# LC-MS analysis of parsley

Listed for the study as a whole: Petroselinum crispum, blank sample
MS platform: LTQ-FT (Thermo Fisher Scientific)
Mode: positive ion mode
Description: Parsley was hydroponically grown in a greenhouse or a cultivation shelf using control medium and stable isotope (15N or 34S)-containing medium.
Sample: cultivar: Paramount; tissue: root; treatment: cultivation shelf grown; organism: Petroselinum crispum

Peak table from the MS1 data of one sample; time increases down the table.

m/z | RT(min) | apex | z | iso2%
680.9506 | 48.69 | 1.7e4 | - | -
681.3786 | 48.69 | 1.7e4 | - | -
371.1566 | 48.69 | 1.6e4 | 2 | -
446.1690 | 48.73 | 5.6e4 | 1 | -
393.1206 | 48.73 | 2.4e4 | 1 | -
937.2856 | 48.80 | 4.6e4 | 1 | -
695.2984 | 48.80 | 1.8e4 | 1 | -
771.2189 | 48.84 | 1.7e4 | 1 | -
679.2442 | 48.87 | 1.5e4 | 1 | -
573.2575 | 48.91 | 3.5e4 | 1 | -
590.2846 | 48.91 | 3.0e4 | 1 | -
437.6762 | 48.91 | 2.6e4 | - | -
697.2540 | 48.91 | 1.6e4 | 1 | -
823.2365 | 48.94 | 2.1e4 | - | -
687.2327 | 48.94 | 1.9e4 | 1 | -
810.3106 | 48.94 | 1.7e4 | 2 | -
370.6401 | 49.00 | 4.6e4 | - | -
892.2641 | 49.07 | 1.6e4 | 2 | -
791.0822 | 49.14 | 3.1e4 | 1 | -
790.0748 | 49.17 | 1.8e4 | - | -
444.1827 | 49.21 | 1.7e4 | 2 | -
761.2354 | 49.25 | 2.5e4 | 1 | -
425.0948 | 49.39 | 3.3e4 | 1 | -
646.2019 | 49.43 | 3.3e4 | 1 | -
873.3436 | 49.43 | 2.1e4 | 1 | -
532.1810 | 49.43 | 1.8e4 | 2 | -
575.1427 | 49.47 | 2.1e4 | 1 | -
438.1722 | 49.47 | 1.8e4 | 2 | -
495.6723 | 49.47 | 1.8e4 | 2 | -
777.3140 | 49.50 | 5.6e4 | 1 | -
565.1587 | 49.50 | 4.8e4 | - | -
689.3001 | 49.50 | 4.1e4 | 1 | 6
541.2458 | 49.50 | 3.3e4 | 1 | -
772.3591 | 49.50 | 2.6e4 | 1 | 10
346.2139 | 49.50 | 2.3e4 | - | -
719.3115 | 49.50 | 1.6e4 | 1 | -
849.3023 | 49.58 | 9.8e4 | 1 | 5
819.2916 | 49.58 | 2.2e4 | 1 | 9
692.2954 | 49.62 | 2.9e4 | 1 | -
579.2099 | 49.66 | 5.0e4 | 1 | -
